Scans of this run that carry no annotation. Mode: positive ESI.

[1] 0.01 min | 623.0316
MID [4-15%]: [331.9428; 413.9719; 415.9667]
HIGH [15-50%]: [393.9636; 455.9824; 475.9898; 477.9850; 558.0150]
TOP [50-100%]: [540.0038; 623.0313]

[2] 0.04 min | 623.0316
MID [4-15%]: [331.9442; 413.9706; 415.9659]
HIGH [15-50%]: [393.9634; 455.9832; 475.9903; 477.9853; 558.0153]
TOP [50-100%]: [540.0038; 623.0314]

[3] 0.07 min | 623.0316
MID [4-15%]: [413.9708; 415.9664; 541.0070]
HIGH [15-50%]: [393.9649; 455.9825; 475.9894; 477.9856; 558.0153]
TOP [50-100%]: [540.0040; 623.0317]

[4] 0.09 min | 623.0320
MID [4-15%]: [331.9448; 413.9720; 415.9663; 455.9825]
HIGH [15-50%]: [393.9638; 475.9897; 477.9845; 558.0145]
TOP [50-100%]: [540.0038; 623.0317]

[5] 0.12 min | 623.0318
MID [4-15%]: [413.9708; 415.9672; 541.0068]
HIGH [15-50%]: [393.9635; 455.9831; 475.9898; 477.9859; 558.0161]
TOP [50-100%]: [540.0047; 623.0316]

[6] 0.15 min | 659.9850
HIGH [15-50%]: [325.2023; 339.1847; 342.2003; 343.2130; 355.1765; 355.2152; 356.1821; 356.2152; 357.1974]
TOP [50-100%]: [341.1993]

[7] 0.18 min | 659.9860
MID [4-15%]: [356.1833; 359.2090]
HIGH [15-50%]: [325.2033; 339.1819; 342.2019; 343.2132; 355.2142; 357.1952]
TOP [50-100%]: [341.2004; 355.1807]

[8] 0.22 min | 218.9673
MID [4-15%]: [132.9148; 144.0784; 144.9598; 147.9161; 154.9535; 159.0437; 183.9389; 186.1315; 201.9520]
TOP [50-100%]: [85.0000]

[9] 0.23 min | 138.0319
LOW [0-4%]: [65.0070; 125.0230]
MID [4-15%]: [78.0040; 79.0116; 96.0168; 110.0338]
HIGH [15-50%]: [92.0214; 93.0285; 94.0373]
TOP [50-100%]: [138.0319]

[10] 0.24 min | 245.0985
MID [4-15%]: [151.0639; 163.0663; 198.0616; 209.0751]
HIGH [15-50%]: [137.0479; 150.0570; 184.0656; 230.0744]
TOP [50-100%]: [186.0813; 245.0984]

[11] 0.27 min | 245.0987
MID [4-15%]: [151.0636; 163.0657; 185.0723; 209.0751]
HIGH [15-50%]: [137.0477; 150.0568; 184.0651; 230.0740; 245.0987]
TOP [50-100%]: [186.0810]

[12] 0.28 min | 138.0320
MID [4-15%]: [65.0068; 78.0037; 79.0114; 95.0394; 96.0167; 110.0343]
HIGH [15-50%]: [92.0215; 93.0280]
TOP [50-100%]: [94.0371; 138.0319]

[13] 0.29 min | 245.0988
MID [4-15%]: [163.0652; 185.0724; 187.0842; 209.0747]
HIGH [15-50%]: [137.0480; 150.0572; 184.0661; 230.0748; 245.0988]
TOP [50-100%]: [186.0810]

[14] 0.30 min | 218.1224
MID [4-15%]: [84.0514; 130.0400; 143.0497; 145.0617; 160.0179; 178.0308; 186.1279; 218.1236]
TOP [50-100%]: [84.9995; 144.0586]

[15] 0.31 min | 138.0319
MID [4-15%]: [65.0064; 78.0038; 79.0108; 96.0155; 110.0342; 136.0159]
HIGH [15-50%]: [92.0209; 93.0284; 94.0370]
TOP [50-100%]: [138.0321]

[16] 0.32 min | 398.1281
MID [4-15%]: [135.0565; 146.0404; 161.0753; 165.0531; 176.0505; 177.0589; 190.0315; 325.1084]
HIGH [15-50%]: [162.0340]
TOP [50-100%]: [164.0504]

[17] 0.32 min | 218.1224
MID [4-15%]: [115.0294; 128.0389; 132.0220; 143.0513; 160.0184]
HIGH [15-50%]: [84.9995; 145.0621; 178.0300; 184.1505]
TOP [50-100%]: [144.0583]

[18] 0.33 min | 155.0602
MID [4-15%]: [68.0181; 111.0645; 137.0476]
HIGH [15-50%]: [95.0326; 155.0598]
TOP [50-100%]: [109.0501; 110.0577]

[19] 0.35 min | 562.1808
MID [4-15%]: [190.0323; 352.0727]
HIGH [15-50%]: [162.0345; 176.0515; 177.0573; 325.1087; 353.1042; 382.1042]
TOP [50-100%]: [164.0502; 381.1009]

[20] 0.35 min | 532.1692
MID [4-15%]: [190.0326; 352.0726; 353.1031; 382.1039]
HIGH [15-50%]: [162.0348; 176.0502; 177.0590; 325.1088]
TOP [50-100%]: [164.0502; 381.0996]

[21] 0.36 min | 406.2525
MID [4-15%]: [175.0567]
HIGH [15-50%]: [157.0798; 159.0580; 163.0539; 173.0764; 177.0699; 187.0559; 360.1708]
TOP [50-100%]: [404.2348; 406.2508]

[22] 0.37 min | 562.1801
MID [4-15%]: [326.1109; 352.0729]
HIGH [15-50%]: [162.0342; 176.0506; 177.0584; 325.1079; 353.1035; 382.1035]
TOP [50-100%]: [164.0499; 381.1003]

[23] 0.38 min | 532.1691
MID [4-15%]: [165.0535; 177.0583; 190.0310; 353.1035; 382.1030]
HIGH [15-50%]: [162.0343; 176.0506; 325.1088; 381.1000]
TOP [50-100%]: [164.0501]

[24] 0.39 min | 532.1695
MID [4-15%]: [146.0372; 165.0536; 177.0589; 353.1037; 382.1037]
HIGH [15-50%]: [162.0345; 176.0512; 325.1085; 381.1010]
TOP [50-100%]: [164.0502]

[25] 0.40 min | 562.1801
HIGH [15-50%]: [162.0343; 176.0509; 177.0579; 326.1135; 352.0744; 353.1066; 382.1039]
TOP [50-100%]: [164.0498; 325.1074; 381.1009]

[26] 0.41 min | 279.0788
MID [4-15%]: [122.0463; 125.0653; 279.0778]
HIGH [15-50%]: [92.0212; 155.9902; 186.0145; 204.0262; 213.0971]
TOP [50-100%]: [108.0181; 124.0625]

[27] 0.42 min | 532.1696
MID [4-15%]: [146.0376; 165.0530; 177.0584; 353.1039; 532.1687]
HIGH [15-50%]: [162.0342; 176.0508; 325.1085; 381.1009]
TOP [50-100%]: [164.0501]

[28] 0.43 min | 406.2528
HIGH [15-50%]: [107.0607; 119.0597; 145.0789; 147.0934; 157.0793; 161.0737; 163.0548; 251.1115; 404.2372]
TOP [50-100%]: [406.2518]

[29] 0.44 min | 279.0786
MID [4-15%]: [95.0331; 122.0469; 279.0788]
HIGH [15-50%]: [92.0213; 155.9900; 186.0141; 204.0263; 213.0970]
TOP [50-100%]: [108.0182; 124.0624]

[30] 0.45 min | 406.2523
HIGH [15-50%]: [93.0408; 105.0446; 107.0594; 159.0577; 161.0746; 163.0537; 171.0958; 374.2269; 404.2396]
TOP [50-100%]: [406.2531]

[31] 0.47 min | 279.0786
MID [4-15%]: [122.0457; 125.0659; 279.0809]
HIGH [15-50%]: [92.0212; 155.9903; 186.0142; 204.0264; 213.0983]
TOP [50-100%]: [108.0183; 124.0628]

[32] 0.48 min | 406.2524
HIGH [15-50%]: [95.0226; 107.0592; 131.0608; 135.0552; 143.0623; 145.0783; 157.0786; 374.2227; 404.2409]
TOP [50-100%]: [406.2517]

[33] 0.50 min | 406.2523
HIGH [15-50%]: [133.0391; 135.0586; 161.0753; 163.0546; 173.0771; 201.1102; 215.0890; 389.1815; 404.2374]
TOP [50-100%]: [406.2517]

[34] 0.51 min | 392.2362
HIGH [15-50%]: [105.0430; 119.0613; 131.0612; 145.0783; 157.0802; 159.0958; 161.0754; 390.1875]
TOP [50-100%]: [133.0778; 390.2577]

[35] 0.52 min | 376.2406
HIGH [15-50%]: [107.0593; 135.0577; 159.0583; 374.2615]
TOP [50-100%]: [119.0613; 131.0613; 147.0584; 175.0567; 359.1745; 376.2418]

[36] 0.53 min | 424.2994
MID [4-15%]: [107.0590; 131.0608; 133.0762; 376.2430; 394.2490; 405.1807]
HIGH [15-50%]: [161.0742; 422.1800; 422.2465]
TOP [50-100%]: [424.2982]

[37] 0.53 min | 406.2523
HIGH [15-50%]: [91.0278; 93.0413; 119.0595; 121.0401; 135.0564; 161.0743; 189.0720; 374.2241; 387.1748]
TOP [50-100%]: [406.2518]

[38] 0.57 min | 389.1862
MID [4-15%]: [119.0600; 133.0780]
HIGH [15-50%]: [107.0594; 161.0757; 162.0459; 175.0563; 360.2081; 387.1715]
TOP [50-100%]: [346.1919; 389.1856]

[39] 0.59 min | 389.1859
MID [4-15%]: [131.0614; 135.0571; 145.0788; 175.0560; 387.1734]
HIGH [15-50%]: [133.0776; 147.0584; 332.2139]
TOP [50-100%]: [346.1917; 389.1865]

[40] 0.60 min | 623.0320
MID [4-15%]: [331.9449; 413.9703; 415.9663]
HIGH [15-50%]: [393.9637; 455.9825; 475.9902; 477.9858; 558.0157]
TOP [50-100%]: [540.0042; 623.0322]

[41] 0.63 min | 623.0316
MID [4-15%]: [331.9445; 413.9715; 415.9662]
HIGH [15-50%]: [393.9637; 455.9834; 475.9903; 477.9861; 558.0147]
TOP [50-100%]: [540.0040; 623.0323]

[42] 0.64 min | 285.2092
TOP [50-100%]: [105.0432; 107.0588; 133.0777; 145.0786; 147.0940; 157.0800; 159.0947; 169.0812; 171.0968; 227.1640]

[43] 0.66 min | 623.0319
MID [4-15%]: [413.9715; 415.9665; 541.0063]
HIGH [15-50%]: [393.9639; 455.9825; 475.9901; 477.9859; 558.0165]
TOP [50-100%]: [540.0044; 623.0323]

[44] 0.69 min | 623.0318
MID [4-15%]: [331.9449; 413.9714; 415.9661]
HIGH [15-50%]: [393.9637; 455.9832; 475.9904; 477.9856; 558.0153]
TOP [50-100%]: [540.0040; 623.0315]

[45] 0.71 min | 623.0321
MID [4-15%]: [331.9442; 413.9708; 415.9666]
HIGH [15-50%]: [393.9642; 455.9820; 475.9895; 477.9851; 558.0151]
TOP [50-100%]: [540.0033; 623.0313]

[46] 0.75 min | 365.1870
TOP [50-100%]: [105.0440; 119.0606; 131.0621; 133.0769; 135.0571; 145.0790; 157.0793; 159.0953; 161.0758; 173.0776]

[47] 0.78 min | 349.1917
TOP [50-100%]: [91.0260; 107.0593; 119.0611; 121.0397; 131.0613; 133.0772; 135.0578; 145.0788; 149.0738; 157.0785]

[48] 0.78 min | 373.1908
MID [4-15%]: [107.0593; 119.0612; 131.0612; 191.0884; 231.0832; 315.1509; 317.1238]
HIGH [15-50%]: [173.0759; 371.1766]
TOP [50-100%]: [373.1910]

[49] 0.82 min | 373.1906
MID [4-15%]: [117.0468; 119.0591; 133.0759; 143.0633; 145.0775; 165.0942; 189.0724; 315.1457]
HIGH [15-50%]: [371.1743]
TOP [50-100%]: [373.1901]

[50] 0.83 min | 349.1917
TOP [50-100%]: [107.0595; 119.0602; 135.0571; 145.0790; 147.0578; 149.0743; 157.0799; 161.0750; 163.0530; 171.0969]

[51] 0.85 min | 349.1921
TOP [50-100%]: [105.0430; 107.0591; 119.0602; 123.0563; 131.0629; 143.0629; 145.0788; 149.0749; 161.0757; 169.0815]

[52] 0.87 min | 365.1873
TOP [50-100%]: [93.0420; 105.0433; 107.0591; 119.0602; 133.0782; 135.0572; 145.0789; 147.0581; 149.0744; 161.0757]

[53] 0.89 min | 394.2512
HIGH [15-50%]: [91.0255; 133.0769; 143.0621; 145.0793; 147.0582; 177.0722; 302.1638; 391.2018; 392.2048]
TOP [50-100%]: [394.2512]

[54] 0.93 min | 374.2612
MID [4-15%]: [119.0615; 133.0775; 143.0632; 145.0811; 157.0819; 159.0554; 163.0543; 173.0750; 189.0729]
TOP [50-100%]: [374.2605]

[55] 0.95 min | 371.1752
MID [4-15%]: [147.0587]
HIGH [15-50%]: [95.0218; 131.0629; 133.0770; 145.0793; 159.0584; 163.0911; 191.0897; 356.2475]
TOP [50-100%]: [371.1733]

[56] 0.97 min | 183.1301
LOW [0-4%]: [91.0245]
MID [4-15%]: [72.9072; 73.0540; 84.9299; 90.9182; 97.9428; 116.9448; 131.9530; 176.9611]
TOP [50-100%]: [72.0499]

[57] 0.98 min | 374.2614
MID [4-15%]: [105.0438; 119.0603; 131.0612; 145.0795; 159.0587; 166.0676; 173.0765; 177.0716; 329.2015]
TOP [50-100%]: [374.2610]

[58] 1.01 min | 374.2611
MID [4-15%]: [81.0406; 105.0430; 109.0758; 119.0605; 133.0767; 145.0784; 173.0765; 177.0734; 372.1788]
TOP [50-100%]: [374.2607]

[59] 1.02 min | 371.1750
MID [4-15%]: [93.0428; 107.0597; 133.0786; 151.0523; 157.0816; 159.0591; 171.0958; 369.1587; 369.1927]
TOP [50-100%]: [371.1754]

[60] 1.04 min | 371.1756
MID [4-15%]: [107.0590; 123.0568; 131.0618; 147.0567; 159.0949; 161.0761; 175.0925; 369.1573; 369.1962]
TOP [50-100%]: [371.1750]

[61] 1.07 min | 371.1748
MID [4-15%]: [107.0583; 135.0580; 145.0803; 149.0731; 159.0951; 169.0813; 173.0752; 201.1119; 369.1587]
TOP [50-100%]: [371.1741]

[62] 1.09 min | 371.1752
LOW [0-4%]: [105.0422; 145.0795; 147.0600; 341.1648]
MID [4-15%]: [119.0612; 131.0625; 161.0767; 175.0921; 369.1577]
TOP [50-100%]: [371.1746]

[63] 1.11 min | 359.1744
MID [4-15%]: [105.0426; 133.0786; 147.0945; 329.1661]
HIGH [15-50%]: [93.0410; 163.0532; 357.1593]
TOP [50-100%]: [301.1298; 357.1942; 359.1747]

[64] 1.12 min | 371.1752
LOW [0-4%]: [95.0222; 119.0607]
MID [4-15%]: [159.0586; 159.0952; 301.1642; 315.1523; 355.1820; 369.1607; 369.2033]
TOP [50-100%]: [371.1738]

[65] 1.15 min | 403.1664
HIGH [15-50%]: [97.0367; 301.1657; 359.2314; 373.1524; 387.1725; 401.1443]
TOP [50-100%]: [357.1602; 358.2279; 401.1897; 403.1677]

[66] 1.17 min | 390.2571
HIGH [15-50%]: [175.0560; 177.0706; 189.0711; 317.1611; 319.1429; 357.1585; 371.1739; 373.1949]
TOP [50-100%]: [388.1722; 390.2563]

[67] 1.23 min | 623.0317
MID [4-15%]: [413.9700; 415.9660; 541.0077]
HIGH [15-50%]: [393.9638; 455.9828; 475.9892; 477.9854; 558.0153]
TOP [50-100%]: [540.0040; 623.0317]

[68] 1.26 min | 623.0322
MID [4-15%]: [331.9437; 413.9705; 415.9647]
HIGH [15-50%]: [393.9635; 455.9831; 475.9889; 477.9857; 558.0157]
TOP [50-100%]: [540.0043; 623.0320]

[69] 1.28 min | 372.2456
TOP [50-100%]: [119.0592; 121.0769; 133.0781; 143.0627; 145.0795; 149.0731; 171.0974; 175.0546; 177.0737; 189.0724]

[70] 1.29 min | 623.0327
MID [4-15%]: [413.9700; 415.9664; 455.9832; 541.0067]
HIGH [15-50%]: [393.9638; 475.9891; 477.9852; 558.0153]
TOP [50-100%]: [540.0039; 623.0320]

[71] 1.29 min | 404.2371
MID [4-15%]: [145.0800; 175.0556; 177.0714; 191.0808; 192.0838; 193.0918; 205.0943; 340.2194]
HIGH [15-50%]: [359.2343]
TOP [50-100%]: [358.2287]

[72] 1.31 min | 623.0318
MID [4-15%]: [331.9449; 413.9701; 415.9669]
HIGH [15-50%]: [393.9634; 455.9828; 475.9893; 477.9858; 558.0143]
TOP [50-100%]: [540.0041; 623.0316]

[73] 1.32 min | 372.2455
TOP [50-100%]: [105.0446; 119.0606; 133.0421; 133.0777; 135.0555; 147.0238; 173.0759; 177.0730; 189.0730; 372.2493]

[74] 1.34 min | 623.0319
MID [4-15%]: [331.9443; 413.9709; 415.9665]
HIGH [15-50%]: [393.9641; 455.9824; 475.9888; 477.9861; 558.0144]
TOP [50-100%]: [540.0036; 623.0317]

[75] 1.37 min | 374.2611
HIGH [15-50%]: [105.0446; 107.0588; 119.0602; 131.0610; 143.0652; 157.0798; 163.0558; 217.0675; 372.1788]
TOP [50-100%]: [374.2613]

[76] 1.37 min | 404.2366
LOW [0-4%]: [163.0535; 360.2362; 373.1521]
MID [4-15%]: [177.0710; 192.0836; 193.0897; 205.0917; 340.2172]
HIGH [15-50%]: [359.2331]
TOP [50-100%]: [358.2287]

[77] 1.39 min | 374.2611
HIGH [15-50%]: [105.0438; 145.0774; 147.0596; 161.0759; 163.0544; 171.0985; 175.0554; 247.1168; 372.1784]
TOP [50-100%]: [374.2607]

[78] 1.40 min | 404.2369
LOW [0-4%]: [191.0876]
MID [4-15%]: [177.0709; 192.0820; 193.0919; 205.0911; 271.0825; 340.2195; 360.2347]
HIGH [15-50%]: [359.2330]
TOP [50-100%]: [358.2293]

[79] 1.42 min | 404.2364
MID [4-15%]: [192.0837; 193.0906; 205.0902; 272.0816; 369.1584; 371.1414; 373.1535]
HIGH [15-50%]: [271.0827; 359.2317]
TOP [50-100%]: [358.2287]

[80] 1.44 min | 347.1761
TOP [50-100%]: [91.0253; 105.0437; 119.0599; 133.0766; 145.0788; 147.0583; 149.0742; 157.0808; 177.0710; 183.0982]

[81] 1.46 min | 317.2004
TOP [50-100%]: [105.0437; 107.0586; 119.0598; 131.0617; 133.0780; 145.0786; 157.0811; 159.0953; 161.0750; 175.0920]

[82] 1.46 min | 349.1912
TOP [50-100%]: [105.0439; 119.0608; 131.0626; 135.0569; 143.0625; 145.0791; 147.0591; 149.0753; 173.0760; 349.1901]

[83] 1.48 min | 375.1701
LOW [0-4%]: [105.0427; 191.0488; 373.1548]
MID [4-15%]: [234.1034; 247.1160; 344.1479; 375.1729]
HIGH [15-50%]: [343.1434; 373.1895]
TOP [50-100%]: [233.0994]

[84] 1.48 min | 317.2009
TOP [50-100%]: [105.0423; 107.0595; 119.0618; 133.0775; 135.0572; 143.0626; 145.0786; 157.0785; 159.0965; 171.0967]

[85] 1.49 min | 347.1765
TOP [50-100%]: [105.0433; 119.0598; 131.0622; 133.0774; 135.0573; 145.0782; 161.0752; 163.0553; 171.0956; 173.0756]

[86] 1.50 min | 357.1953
LOW [0-4%]: [119.0645; 133.0772; 135.0574; 143.0627; 145.0782; 147.0954; 157.0792]
MID [4-15%]: [300.1560; 355.1793]
TOP [50-100%]: [357.1950]

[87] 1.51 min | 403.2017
LOW [0-4%]: [273.1342; 358.1285; 401.1852]
MID [4-15%]: [189.0695; 233.1001; 259.1168; 373.1934; 387.1693]
HIGH [15-50%]: [357.1219]
TOP [50-100%]: [403.2024]

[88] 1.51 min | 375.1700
MID [4-15%]: [149.0753; 159.0968; 247.1169; 359.1749]
HIGH [15-50%]: [203.0509; 234.1033; 343.1421; 375.1715]
TOP [50-100%]: [233.0990; 373.1912]

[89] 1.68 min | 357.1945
MID [4-15%]: [93.0425; 105.0424; 119.0593; 131.0623; 133.0796; 143.0648; 149.0737]
HIGH [15-50%]: [343.1782; 355.1807]
TOP [50-100%]: [357.1953]

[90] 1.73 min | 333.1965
TOP [50-100%]: [107.0591; 119.0608; 131.0627; 133.0783; 135.0558; 143.0631; 145.0791; 157.0803; 161.0750; 175.0921]

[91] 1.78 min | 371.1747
LOW [0-4%]: [95.0206; 105.0439; 171.0964; 283.1537]
MID [4-15%]: [143.0622; 147.0589; 271.1176; 355.1763]
HIGH [15-50%]: [369.1608]
TOP [50-100%]: [371.1752]

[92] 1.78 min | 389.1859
MID [4-15%]: [105.0428; 133.0773; 341.1649; 357.1604; 359.1820; 371.1780; 372.1781; 373.1865]
HIGH [15-50%]: [387.1687]
TOP [50-100%]: [389.1872]

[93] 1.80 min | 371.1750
LOW [0-4%]: [131.0587; 133.0777; 173.1138; 203.0916; 213.0756; 247.9178]
MID [4-15%]: [91.0259; 119.0618]
HIGH [15-50%]: [369.1605]
TOP [50-100%]: [371.1745]

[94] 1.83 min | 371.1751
MID [4-15%]: [107.0594; 119.0594; 175.0917; 177.0722; 189.0697; 341.1678; 355.1788; 369.1595; 369.1934]
TOP [50-100%]: [371.1752]

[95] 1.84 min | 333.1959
TOP [50-100%]: [105.0442; 107.0595; 119.0613; 121.0755; 133.0776; 143.0622; 145.0780; 161.0756; 175.0924; 331.1436]

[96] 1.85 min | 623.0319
MID [4-15%]: [331.9451; 413.9720; 415.9660]
HIGH [15-50%]: [393.9636; 455.9830; 475.9898; 477.9855; 558.0155]
TOP [50-100%]: [540.0047; 623.0319]

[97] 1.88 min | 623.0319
MID [4-15%]: [413.9705; 415.9666; 541.0065]
HIGH [15-50%]: [393.9630; 455.9827; 475.9900; 477.9852; 558.0144]
TOP [50-100%]: [540.0040; 623.0319]

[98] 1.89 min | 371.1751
LOW [0-4%]: [100.9448; 107.0579; 175.0932; 353.1686]
MID [4-15%]: [145.0775; 157.0794; 355.1819; 369.1569; 369.1968]
TOP [50-100%]: [371.1741]

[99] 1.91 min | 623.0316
MID [4-15%]: [413.9715; 415.9663; 541.0063]
HIGH [15-50%]: [393.9632; 455.9824; 475.9889; 477.9859; 558.0155]
TOP [50-100%]: [540.0043; 623.0321]

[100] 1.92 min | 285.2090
TOP [50-100%]: [107.0592; 119.0609; 133.0774; 145.0794; 157.0799; 159.0960; 171.0965; 175.0920; 185.1131; 211.1312]

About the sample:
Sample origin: Sarcophyton glaucum
Instrument: maXis
Study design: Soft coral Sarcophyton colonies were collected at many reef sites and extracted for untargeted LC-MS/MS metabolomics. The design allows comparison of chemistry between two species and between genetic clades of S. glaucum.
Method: C18 reverse phase, ESI positive, maXis
Extract: dichloromethane-methanol (1:1)
Genotype: clade D
Latitude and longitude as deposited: 7.70 N, 134.56 E
Material: soft coral tissue, dried
Dataset: Sarcophyton coral samples from Palau
